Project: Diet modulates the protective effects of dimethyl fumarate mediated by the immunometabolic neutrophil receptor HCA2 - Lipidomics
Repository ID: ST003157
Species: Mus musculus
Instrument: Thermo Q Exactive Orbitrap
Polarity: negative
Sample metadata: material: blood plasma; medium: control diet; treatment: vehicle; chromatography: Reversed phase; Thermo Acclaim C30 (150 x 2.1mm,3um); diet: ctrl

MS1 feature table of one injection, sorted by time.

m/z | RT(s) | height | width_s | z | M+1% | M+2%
520.341 | 223 | 3.7e5 | 13 | 1 | 32 | -
466.294 | 223 | 3.2e5 | 13 | 1 | 20 | -
750.137 | 223 | 2.8e5 | 19 | 1 | 45 | 13
674.184 | 223 | 2.2e5 | 23 | 1 | 45 | -
438.299 | 223 | 1.9e5 | 11 | - | - | -
658.173 | 223 | 1.6e5 | 19 | 1 | 40 | -
818.124 | 223 | 1.1e5 | 23 | 1 | 46 | -
740.109 | 223 | 9.6e4 | 11 | - | - | -
672.121 | 223 | 8.8e4 | 20 | 1 | 55 | -
624.143 | 223 | 8.5e4 | 21 | 1 | 63 | -
692.132 | 223 | 8.1e4 | 14 | - | - | -
540.161 | 223 | 7.5e4 | 19 | 1 | 57 | -
1485.913 | 223 | 6.5e4 | 17 | 1 | 73 | -
648.350 | 223 | 6.2e4 | 14 | - | - | -
650.139 | 223 | 6.1e4 | 18 | - | - | -
886.111 | 223 | 6.0e4 | 11 | - | - | -
1227.335 | 223 | 5.7e4 | 14 | 1 | 103 | -
732.132 | 223 | 5.7e4 | 14 | 1 | 59 | -
1246.328 | 223 | 5.1e4 | 19 | 1 | 88 | -
453.262 | 223 | 4.6e4 | 17 | - | - | -
485.068 | 226 | 4.9e5 | 10 | - | - | -
557.108 | 226 | 4.6e5 | 13 | - | - | -
462.299 | 226 | 2.8e5 | 10 | - | - | -
667.308 | 226 | 2.1e5 | 10 | - | - | -
524.299 | 226 | 1.2e5 | 13 | - | - | -
271.228 | 226 | 1.1e5 | 16 | - | - | -
489.306 | 226 | 1.1e5 | 15 | - | - | -
507.315 | 226 | 9.0e4 | 18 | - | - | -
586.165 | 226 | 6.3e4 | 23 | - | - | -
585.158 | 226 | 5.9e4 | 21 | - | - | -
600.167 | 226 | 5.4e4 | 17 | - | - | -
680.056 | 228 | 2.8e5 | 10 | - | - | -
390.268 | 228 | 1.3e5 | 10 | - | - | -
535.399 | 230 | 5.8e5 | 9 | 1 | 34 | -
1137.525 | 230 | 4.0e5 | 19 | 1 | 69 | -
533.333 | 230 | 1.8e5 | 12 | 1 | 28 | -
694.429 | 230 | 1.6e5 | 9 | 1 | 49 | -
1206.514 | 230 | 1.5e5 | 9 | - | - | -
1340.715 | 230 | 1.1e5 | 8 | - | - | -
295.264 | 230 | 1.0e5 | 16 | - | - | -
557.381 | 230 | 1.0e5 | 9 | - | - | -
558.355 | 230 | 1.0e5 | 15 | - | - | -
618.377 | 230 | 8.1e4 | 13 | - | - | -
1131.681 | 230 | 6.9e4 | 20 | - | - | -
365.236 | 230 | 5.8e4 | 9 | - | - | -
297.152 | 230 | 4.2e4 | 13 | - | - | -
269.087 | 230 | 3.9e4 | 26 | - | - | -
772.324 | 233 | 5.7e5 | 12 | 1 | 39 | -
327.232 | 233 | 4.3e5 | 10 | - | - | -
1431.661 | 233 | 2.4e5 | 8 | 1 | 61 | -
1217.670 | 233 | 2.2e5 | 8 | - | - | -
623.416 | 233 | 2.2e5 | 8 | - | - | -
748.362 | 233 | 1.8e5 | 8 | - | - | -
1285.657 | 233 | 1.7e5 | 8 | - | - | -
405.189 | 233 | 1.5e5 | 25 | 1 | 28 | -
865.510 | 233 | 1.4e5 | 8 | - | - | -
694.307 | 233 | 1.4e5 | 8 | - | - | -
1267.654 | 233 | 4.3e4 | 20 | - | - | -
705.340 | 235 | 4.9e5 | 26 | 1 | 26 | -
1363.674 | 235 | 4.5e5 | 14 | 1 | 54 | -
840.311 | 235 | 3.8e5 | 11 | - | - | -
1887.035 | 235 | 2.3e5 | 22 | - | - | -
626.321 | 235 | 2.1e5 | 24 | - | - | -
644.393 | 235 | 1.6e5 | 7 | - | - | -
1819.046 | 236 | 7.8e5 | 16 | - | - | -
1271.723 | 236 | 3.1e5 | 21 | - | - | -
680.375 | 236 | 2.2e5 | 10 | - | - | -
1244.683 | 236 | 2.0e5 | 21 | - | - | -
2797.764 | 238 | 5.7e5 | 8 | 1 | 148 | -
2342.407 | 238 | 4.8e5 | 12 | 1 | 121 | 63
1605.058 | 238 | 4.4e5 | 12 | 1 | 62 | 69
2866.756 | 238 | 4.1e5 | 12 | - | - | -
1176.696 | 238 | 3.1e5 | 15 | 1 | 55 | -
585.351 | 238 | 3.0e5 | 19 | - | - | -
1173.729 | 238 | 2.6e5 | 14 | 1 | 94 | -
437.266 | 238 | 2.5e5 | 14 | - | - | -
2410.393 | 238 | 2.5e5 | 14 | - | - | -
361.163 | 238 | 2.4e5 | 25 | - | - | -
522.319 | 238 | 2.2e5 | 9 | - | - | -
1632.079 | 238 | 2.1e5 | 17 | - | - | -
1673.048 | 238 | 2.0e5 | 14 | 1 | 109 | 69
1221.680 | 238 | 1.9e5 | 12 | - | - | -
293.175 | 238 | 1.8e5 | 30 | - | - | -
816.538 | 238 | 1.5e5 | 14 | - | - | -
1081.697 | 240 | 7.3e5 | 12 | 1 | 72 | 60
509.290 | 240 | 6.0e5 | 8 | - | - | -
1105.740 | 240 | 5.3e5 | 8 | - | - | -
1203.739 | 240 | 3.9e5 | 21 | 1 | 85 | -
2470.105 | 240 | 3.3e5 | 8 | - | - | -
867.358 | 240 | 3.2e5 | 12 | - | - | -
567.996 | 240 | 2.9e5 | 6 | - | - | -
610.371 | 240 | 2.5e5 | 15 | - | - | -
1108.713 | 240 | 2.3e5 | 12 | 1 | 58 | -
568.718 | 240 | 2.0e5 | 12 | - | - | -
1914.070 | 240 | 1.9e5 | 12 | - | - | -
419.255 | 240 | 1.8e5 | 8 | - | - | -
299.258 | 240 | 1.2e5 | 16 | - | - | -
1135.750 | 243 | 5.4e5 | 12 | 1 | 78 | -
303.232 | 243 | 5.2e5 | 9 | - | - | -
849.515 | 243 | 3.5e5 | 15 | - | - | -
1149.682 | 243 | 3.4e5 | 21 | 1 | 75 | 53
309.279 | 243 | 2.9e5 | 15 | - | - | -
2197.400 | 243 | 2.5e5 | 14 | - | - | -
1768.042 | 243 | 2.5e5 | 15 | - | - | -
1709.088 | 243 | 2.0e5 | 11 | - | - | -
652.322 | 243 | 1.9e5 | 15 | - | - | -
1727.103 | 243 | 1.7e5 | 9 | 1 | 148 | -
1243.672 | 243 | 1.6e5 | 22 | - | - | -
1390.722 | 243 | 1.4e5 | 21 | - | - | -
698.319 | 243 | 1.2e5 | 21 | - | - | -
1071.660 | 244 | 7.6e5 | 14 | 1 | 62 | -
1820.050 | 244 | 7.3e5 | 16 | 1 | 39 | -
1595.021 | 244 | 4.5e5 | 13 | 1 | 126 | -
1663.009 | 244 | 2.7e5 | 7 | 1 | 82 | -
1185.729 | 244 | 2.2e5 | 8 | 1 | 68 | -
548.296 | 247 | 7.1e5 | 13 | - | - | -
537.415 | 247 | 5.1e5 | 10 | - | - | -
506.325 | 247 | 4.7e5 | 8 | - | - | -
1139.647 | 247 | 4.2e5 | 6 | 1 | 61 | -
1207.636 | 247 | 2.7e5 | 8 | 1 | 62 | -
1285.659 | 247 | 2.2e5 | 6 | - | - | -
1364.677 | 247 | 2.1e5 | 8 | - | - | -
592.322 | 247 | 1.5e5 | 8 | - | - | -
772.325 | 249 | 6.6e5 | 9 | - | - | -
840.312 | 249 | 4.6e5 | 9 | 1 | 29 | -
279.233 | 249 | 3.3e5 | 6 | - | - | -
616.284 | 249 | 2.4e5 | 6 | - | - | -
347.220 | 249 | 2.2e5 | 6 | - | - | -
476.278 | 249 | 1.2e5 | 6 | - | - | -
694.446 | 249 | 1.0e5 | 6 | - | - | -
884.339 | 249 | 1.0e5 | 10 | - | - | -
714.133 | 249 | 9.2e4 | 5 | - | - | -
538.270 | 249 | 8.0e4 | 6 | - | - | -
459.296 | 249 | 7.5e4 | 5 | - | - | -
570.296 | 249 | 6.8e4 | 5 | - | - | -
1499.648 | 249 | 6.6e4 | 6 | - | - | -
963.584 | 249 | 5.1e4 | 6 | - | - | -
473.282 | 249 | 5.0e4 | 8 | - | - | -
908.301 | 251 | 2.5e5 | 8 | 1 | 43 | 9
976.289 | 251 | 1.7e5 | 10 | 1 | 52 | -
752.260 | 251 | 1.1e5 | 6 | - | - | -
816.351 | 251 | 1.1e5 | 8 | - | - | -
952.327 | 251 | 1.1e5 | 6 | - | - | -
1044.277 | 251 | 1.1e5 | 9 | 1 | 36 | -
762.297 | 251 | 1.1e5 | 8 | - | - | -
620.394 | 251 | 8.6e4 | 10 | 1 | 38 | -
898.272 | 251 | 7.8e4 | 8 | - | - | -
830.284 | 251 | 7.8e4 | 8 | - | - | -
364.211 | 251 | 6.2e4 | 6 | - | - | -
369.301 | 251 | 6.0e4 | 6 | - | - | -
414.338 | 251 | 5.4e4 | 6 | - | - | -
820.248 | 251 | 5.3e4 | 6 | - | - | -
1025.317 | 251 | 5.0e4 | 4 | - | - | -
1088.302 | 251 | 4.9e4 | 8 | - | - | -
966.261 | 251 | 4.9e4 | 8 | - | - | -
856.288 | 251 | 4.6e4 | 6 | - | - | -
721.328 | 251 | 3.8e4 | 6 | - | - | -
660.312 | 251 | 3.7e4 | 4 | - | - | -
825.109 | 252 | 6.0e5 | 10 | 1 | 48 | 27
797.114 | 252 | 9.7e4 | 8 | 1 | 41 | 27
1020.316 | 252 | 6.8e4 | 9 | - | - | -
992.264 | 252 | 3.9e4 | 6 | 1 | 81 | -
441.204 | 254 | 3.2e5 | 9 | 1 | 25 | -
398.235 | 254 | 2.2e5 | 8 | 1 | 21 | -
1112.264 | 254 | 6.0e4 | 9 | - | - | -
815.082 | 254 | 4.9e4 | 6 | 1 | 68 | -
842.100 | 254 | 4.9e4 | 8 | 1 | 55 | -
1180.253 | 254 | 3.8e4 | 9 | - | - | -
655.162 | 255 | 1.0e5 | 8 | 1 | 52 | -
619.460 | 255 | 8.5e4 | 8 | 1 | 34 | -
645.132 | 255 | 4.0e4 | 8 | - | - | -
583.258 | 257 | 6.4e5 | 8 | 1 | 35 | 7
396.219 | 257 | 3.3e5 | 9 | 1 | 29 | -
605.241 | 257 | 2.0e5 | 9 | 1 | 39 | -
627.222 | 257 | 1.1e5 | 9 | 1 | 36 | -
589.449 | 257 | 1.1e5 | 8 | 1 | 52 | -
649.205 | 257 | 7.7e4 | 9 | 1 | 38 | -
552.369 | 257 | 6.1e4 | 9 | 1 | 33 | -
673.229 | 257 | 4.6e4 | 8 | 1 | 36 | -
875.534 | 257 | 4.4e4 | 9 | 1 | 51 | -
859.540 | 259 | 1.1e5 | 8 | 1 | 57 | -
492.347 | 259 | 7.3e4 | 9 | 1 | 29 | -
522.323 | 260 | 1.4e5 | 9 | 1 | 29 | -
873.520 | 260 | 4.3e4 | 9 | 1 | 53 | -
491.324 | 262 | 9.2e4 | 15 | 1 | 29 | -
535.350 | 262 | 7.7e4 | 15 | 1 | 36 | -
507.316 | 262 | 3.8e4 | 11 | 1 | 29 | -
494.363 | 263 | 4.7e5 | 12 | 1 | 27 | 4
554.385 | 263 | 3.8e5 | 12 | 1 | 28 | 6
650.368 | 263 | 2.6e5 | 12 | 1 | 31 | 7
481.300 | 263 | 2.5e5 | 10 | 1 | 30 | 6
718.356 | 263 | 1.9e5 | 12 | 1 | 33 | 9
297.281 | 263 | 1.5e5 | 13 | 1 | 19 | -
786.344 | 263 | 1.3e5 | 12 | 1 | 37 | 9
854.331 | 263 | 1.1e5 | 10 | 1 | 33 | -
922.320 | 263 | 8.3e4 | 13 | 1 | 46 | -
990.306 | 263 | 7.4e4 | 21 | 1 | 44 | -
1058.294 | 263 | 6.0e4 | 19 | 1 | 39 | -
971.106 | 263 | 5.0e4 | 10 | 1 | 72 | 91
622.373 | 263 | 4.7e4 | 12 | 1 | 28 | -
